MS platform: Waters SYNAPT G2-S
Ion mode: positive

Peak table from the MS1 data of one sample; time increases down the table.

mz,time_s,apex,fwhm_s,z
706.139,15,7.2e2,8,-
402.409,17,5.3e2,23,-
140.002,25,6.3e2,14,-
124.087,33,5.9e2,15,-
221.152,35,2.5e3,3,-
161.132,35,2.2e3,4,-
121.064,35,2.1e3,5,-
232.169,35,2.0e3,3,-
179.034,35,1.6e3,5,-
235.169,35,1.4e3,6,-
209.108,35,1.3e3,4,-
836.238,35,1.1e3,34,-
220.169,35,1.1e3,6,-
153.018,35,7.3e2,6,-
429.089,35,5.2e2,6,-
207.138,37,2.2e3,5,-
237.148,37,1.9e3,4,-
356.078,37,1.7e3,3,-
218.118,37,1.4e3,8,-
200.107,37,1.1e3,6,-
239.070,37,9.8e2,8,-
158.097,37,9.8e2,5,-
221.116,37,7.0e2,5,-
212.107,38,1.8e3,4,-
271.097,38,1.4e3,6,-
146.095,38,1.2e3,7,-
273.112,38,1.1e3,6,-
127.112,38,6.6e2,6,-
139.112,39,2.1e3,7,-
137.132,39,1.8e3,6,-
206.154,39,1.3e3,5,-
103.054,39,1.1e3,5,-
207.150,39,9.9e2,7,-
197.117,39,9.5e2,4,-
197.060,39,6.0e2,9,-
269.128,40,2.4e3,4,-
165.055,40,1.8e3,5,-
204.102,40,1.7e3,6,-
277.046,40,1.6e3,5,-
487.506,40,1.5e3,4,-
177.054,40,1.5e3,11,-
219.149,40,1.2e3,4,-
317.174,40,1.1e3,6,-
147.067,40,1.0e3,5,-
333.168,40,9.5e2,6,-
178.122,40,9.3e2,5,-
379.210,40,9.0e2,5,-
225.105,40,9.0e2,9,-
237.112,40,8.9e2,7,-
351.180,40,8.3e2,6,-
196.111,40,7.9e2,8,-
263.127,40,7.8e2,7,-
194.154,40,6.7e2,19,-
147.044,40,6.5e2,14,-
277.179,40,6.2e2,7,-
195.138,40,5.0e2,6,-
763.220,40,4.5e2,16,-
163.039,41,1.9e3,5,-
265.142,41,1.9e3,4,-
267.157,41,1.7e3,7,-
159.091,41,1.6e3,3,-
195.100,41,1.5e3,3,-
153.127,41,1.1e3,4,-
158.061,41,1.1e3,6,-
361.200,41,1.1e3,7,-
130.159,41,5.8e2,7,-
333.205,41,5.5e2,4,-
213.111,41,5.4e2,6,-
133.052,42,1.7e3,5,-
117.057,42,7.4e2,7,-
365.194,42,6.5e2,7,-
225.159,43,2.5e3,4,-
105.033,43,2.1e3,5,-
133.076,43,9.6e2,5,-
137.023,43,8.7e2,7,-
119.069,43,6.0e2,6,-
259.097,44,2.6e3,4,-
197.165,44,1.6e3,4,-
347.184,44,1.3e3,9,-
139.087,45,2.4e3,5,-
163.087,45,1.9e3,6,-
231.112,45,8.0e2,13,-
221.128,46,2.5e3,8,-
208.097,46,2.5e3,13,-
195.149,46,2.5e3,4,-
195.114,46,2.4e3,5,-
126.091,46,2.4e3,6,-
205.097,46,2.3e3,5,-
126.055,46,2.1e3,5,-
138.091,46,2.0e3,9,-
164.107,46,1.9e3,6,-
165.139,46,1.8e3,4,-
217.098,46,1.6e3,10,-
222.112,46,1.4e3,10,-
249.123,46,1.2e3,7,-
193.097,46,1.2e3,9,-
186.056,46,1.2e3,8,-
181.134,46,1.1e3,15,-
186.112,46,1.1e3,15,-
228.123,46,1.0e3,17,-
277.144,46,1.0e3,11,-
233.129,46,9.4e2,11,-
258.115,46,8.5e2,14,-
152.107,46,8.5e2,14,-
407.203,47,2.6e3,4,-
165.091,47,2.6e3,4,-
175.112,47,2.6e3,6,-
236.092,47,2.5e3,7,-
135.117,47,2.5e3,6,-
194.081,47,2.5e3,6,-
288.090,47,2.4e3,5,-
207.138,47,2.4e3,6,-
130.065,47,2.4e3,4,-
169.099,47,2.4e3,4,-
276.125,47,2.4e3,4,-
163.075,47,2.3e3,4,-
193.122,47,2.3e3,4,-
132.081,47,2.3e3,5,-
115.054,47,2.3e3,4,-
217.122,47,2.3e3,6,-
249.148,47,2.2e3,7,-
235.169,47,2.2e3,4,-
200.073,47,2.2e3,4,-
123.117,47,2.2e3,7,-
128.062,47,2.2e3,5,-
233.153,47,2.1e3,4,-
125.060,47,2.1e3,5,-
223.170,47,2.1e3,6,-
206.118,47,2.1e3,9,-
226.180,47,2.1e3,7,-
167.070,47,2.0e3,5,-
296.134,47,2.0e3,3,-
203.143,47,2.0e3,4,-
161.096,47,2.0e3,6,-
224.128,47,2.0e3,14,-
225.124,47,1.9e3,4,-
265.179,47,1.9e3,7,-
248.129,47,1.9e3,6,-
277.105,47,1.9e3,6,-
161.132,47,1.9e3,6,-
149.071,47,1.8e3,8,-
251.165,47,1.8e3,6,-
149.132,47,1.8e3,7,-
217.158,47,1.8e3,6,-
121.065,47,1.8e3,9,-
189.091,47,1.8e3,5,-
222.149,47,1.8e3,7,-
141.070,47,1.8e3,5,-
209.116,47,1.7e3,9,-
192.102,47,1.7e3,30,-
257.155,47,1.7e3,8,-
224.092,47,1.7e3,12,-
288.125,47,1.7e3,3,-
238.106,47,1.7e3,8,-
212.128,47,1.6e3,5,-
236.128,47,1.6e3,4,-
109.064,47,1.6e3,5,-
185.130,47,1.6e3,9,-
194.118,47,1.5e3,12,-
199.146,47,1.5e3,7,-
201.127,47,1.5e3,5,-
155.084,47,1.5e3,9,-
180.138,47,1.5e3,9,-
155.117,47,1.5e3,6,-
117.070,47,1.5e3,4,-
215.106,47,1.5e3,7,-
187.148,47,1.4e3,6,-
210.112,47,1.4e3,9,-
193.085,47,1.4e3,10,-
294.135,47,1.4e3,9,-
186.092,47,1.4e3,6,-
208.133,47,1.4e3,7,-
282.134,47,1.4e3,5,-
261.148,47,1.4e3,7,-
157.101,47,1.3e3,3,-
247.169,47,1.3e3,3,-
141.102,47,1.3e3,11,-
153.102,47,1.2e3,12,-
306.134,47,1.2e3,6,-
220.133,47,1.2e3,16,-
395.205,47,1.2e3,7,-
128.071,47,1.2e3,8,-
247.133,47,1.1e3,14,-
254.102,47,1.1e3,18,-
143.085,47,1.1e3,9,-
159.080,47,1.1e3,8,-
250.143,48,2.5e3,15,-
231.140,48,2.5e3,6,-
263.164,48,2.4e3,7,-
213.185,48,2.2e3,7,-
195.101,48,2.2e3,5,-
261.130,48,2.1e3,5,-
251.150,48,2.0e3,11,-
223.108,48,1.9e3,9,-
282.116,48,1.7e3,8,-
120.080,48,1.7e3,8,-
244.108,48,1.7e3,7,-
200.128,48,1.7e3,7,-
327.140,48,1.6e3,5,-
248.165,48,1.4e3,11,-
171.115,48,1.2e3,10,-
210.149,48,1.1e3,9,-
263.139,48,9.7e2,12,-
212.165,48,9.2e2,16,-
180.066,48,8.6e2,33,-
309.167,48,6.8e2,19,-
345.187,49,2.4e3,4,-
370.221,49,2.4e3,4,-
427.172,49,2.1e3,4,-
342.227,49,1.8e3,5,-
245.128,49,1.6e3,9,-
271.173,49,1.5e3,8,-
279.157,49,1.5e3,11,-
224.164,49,1.1e3,19,-
195.138,49,8.4e2,12,-
258.133,49,8.1e2,15,-
181.122,51,2.2e3,10,-
396.237,51,1.9e3,6,-
251.139,51,1.8e3,12,-
315.228,51,1.8e3,5,-
328.210,51,1.3e3,7,-
249.134,51,1.2e3,8,-
158.027,51,1.1e3,6,-
142.068,51,9.4e2,7,-
302.195,51,8.7e2,8,-
397.147,51,7.8e2,7,-
308.146,52,2.3e3,9,-
281.149,52,2.0e3,11,-
212.123,52,1.3e3,4,-
274.128,52,9.6e2,17,-
168.102,52,8.6e2,8,-
241.120,52,6.5e2,6,-
303.098,52,5.8e2,6,-
178.050,53,9.0e2,13,-
156.102,53,8.8e2,12,-
172.097,53,7.2e2,21,-
182.116,53,6.0e2,19,-
299.053,53,5.7e2,13,-
301.108,53,5.1e2,6,-
143.034,53,4.5e2,14,-
213.124,54,2.1e3,24,-
200.164,54,1.2e3,17,-
135.055,54,8.2e2,18,-
142.097,54,8.1e2,22,-
231.043,54,7.4e2,15,-
247.136,54,7.2e2,9,-
272.131,54,6.7e2,5,-
253.156,55,2.1e3,13,-
156.065,55,1.3e3,12,-
122.024,55,1.1e3,13,-
309.145,56,1.3e3,15,-
279.136,56,8.3e2,25,-
325.149,56,6.9e2,4,-
239.149,56,5.9e2,10,-
255.134,57,9.5e2,22,-
185.092,58,1.1e3,22,-
246.113,58,4.7e2,5,-
114.091,59,2.5e3,19,-
175.087,59,2.2e3,18,1
236.126,59,1.1e3,6,-
178.123,59,4.8e2,14,-
142.086,60,2.1e3,16,-
136.087,60,1.2e3,19,-
281.053,60,7.5e2,14,-
113.071,60,5.9e2,26,-
121.076,60,5.7e2,13,-
515.536,61,1.2e3,14,-
536.163,61,8.8e2,11,1
208.170,61,7.9e2,16,-
355.070,61,7.1e2,10,-
305.304,61,6.8e2,7,-
341.927,61,5.2e2,19,-
388.394,61,4.9e2,18,-
234.113,61,4.8e2,18,-
486.502,62,1.8e3,17,1
325.952,62,7.5e2,10,-
251.102,62,6.6e2,16,-
325.085,62,6.2e2,8,-
201.125,62,4.5e2,11,-
267.133,63,1.1e3,6,-
268.300,63,8.2e2,15,-
688.199,63,7.0e2,7,-
194.103,63,5.4e2,12,-
184.108,64,1.9e3,24,-
209.091,64,1.0e3,9,-
179.082,64,9.3e2,38,-
277.118,64,6.4e2,11,-
613.181,64,5.4e2,13,-
251.064,64,5.1e2,22,-
191.108,64,4.7e2,17,-
458.471,65,2.4e3,16,-
125.047,65,1.4e3,13,-
164.118,65,1.3e3,18,-
135.092,65,1.1e3,31,-
387.162,65,8.8e2,25,-
212.092,65,8.6e2,31,-
252.108,65,7.6e2,33,-
185.080,65,5.5e2,9,-
149.107,65,5.5e2,11,-
219.112,65,5.2e2,17,-
283.120,65,5.1e2,10,-
216.134,65,4.9e2,20,-
152.070,67,2.6e3,19,-
160.097,67,1.9e3,15,-
112.087,67,1.5e3,22,-
245.078,67,1.1e3,9,-
250.045,67,8.8e2,17,-
146.071,67,8.0e2,23,-
271.095,67,6.2e2,11,-
325.152,67,5.8e2,10,-
290.118,67,5.5e2,11,-
390.982,67,5.3e2,9,-
315.102,67,5.2e2,14,-
209.109,67,4.9e2,11,-
284.944,67,4.6e2,8,-
175.048,68,2.3e3,8,-
266.019,68,2.2e3,13,-
125.071,68,2.2e3,28,-
292.152,68,1.7e3,19,-
170.081,68,1.6e3,23,-
308.126,68,1.5e3,19,-
280.094,68,1.4e3,29,-
236.122,68,1.4e3,30,-
196.096,68,1.2e3,29,-
282.110,68,1.1e3,14,-
403.135,68,1.0e3,22,-
226.069,68,1.0e3,26,-
180.087,68,9.8e2,15,-
242.102,68,8.7e2,31,-
275.126,68,8.1e2,26,-
365.112,68,7.9e2,12,-
396.068,68,7.8e2,15,-
345.131,68,7.5e2,18,-
253.062,68,6.9e2,19,-
349.137,68,6.7e2,19,-
299.157,68,6.5e2,10,-
311.126,68,6.1e2,14,-
300.918,68,5.9e2,19,-
268.035,68,5.1e2,16,-
234.050,68,4.9e2,17,-
283.053,69,8.5e2,8,-
231.170,69,8.5e2,17,-
126.066,69,5.2e2,39,-
323.108,69,5.2e2,5,-
350.083,69,5.0e2,24,-
330.015,69,5.0e2,12,-
536.166,69,4.7e2,5,-
193.072,69,4.6e2,28,-
399.103,70,5.5e2,23,-
284.008,70,5.3e2,19,-
225.121,70,4.7e2,13,-
175.126,71,1.8e3,9,-
294.109,71,1.8e3,24,1
230.079,71,1.1e3,25,-
197.093,71,1.0e3,12,-
427.171,71,9.9e2,26,-
282.120,71,9.7e2,14,-
369.114,71,7.4e2,9,-
289.033,71,5.3e2,14,-
397.123,71,4.6e2,7,-
122.071,72,2.4e3,28,-
281.993,72,2.3e3,12,-
228.063,72,1.4e3,38,-
253.119,72,1.4e3,14,-
265.079,72,1.3e3,18,-
345.166,72,1.2e3,15,-
327.142,72,1.2e3,7,1
172.040,72,1.1e3,16,-
385.088,72,1.0e3,7,-
341.060,72,7.9e2,15,-
429.186,72,7.1e2,14,-
339.084,72,5.6e2,17,-
221.091,72,5.4e2,27,-
296.126,72,5.2e2,21,-
310.147,72,5.2e2,22,-
314.041,72,5.1e2,18,-
319.036,72,4.7e2,9,-
289.115,73,2.5e3,27,-
355.099,73,1.4e3,19,-
343.114,73,1.1e3,8,-
139.037,73,1.1e3,24,-
325.088,73,1.1e3,28,-
373.126,73,8.0e2,11,-
295.152,73,7.8e2,32,-
380.095,73,5.6e2,24,-
330.108,73,5.2e2,18,-
250.024,73,5.2e2,16,-
301.065,74,2.4e3,10,-
168.096,74,1.5e3,23,-
284.110,74,1.4e3,28,-
339.105,74,7.0e2,10,-
413.213,74,6.3e2,12,-
366.058,74,5.0e2,24,-
251.091,75,1.9e3,14,-
371.073,75,1.2e3,27,-
319.105,75,8.5e2,17,-
357.151,75,7.2e2,10,-
229.134,75,4.9e2,10,-
355.172,75,4.8e2,8,-
329.193,76,1.6e3,20,-
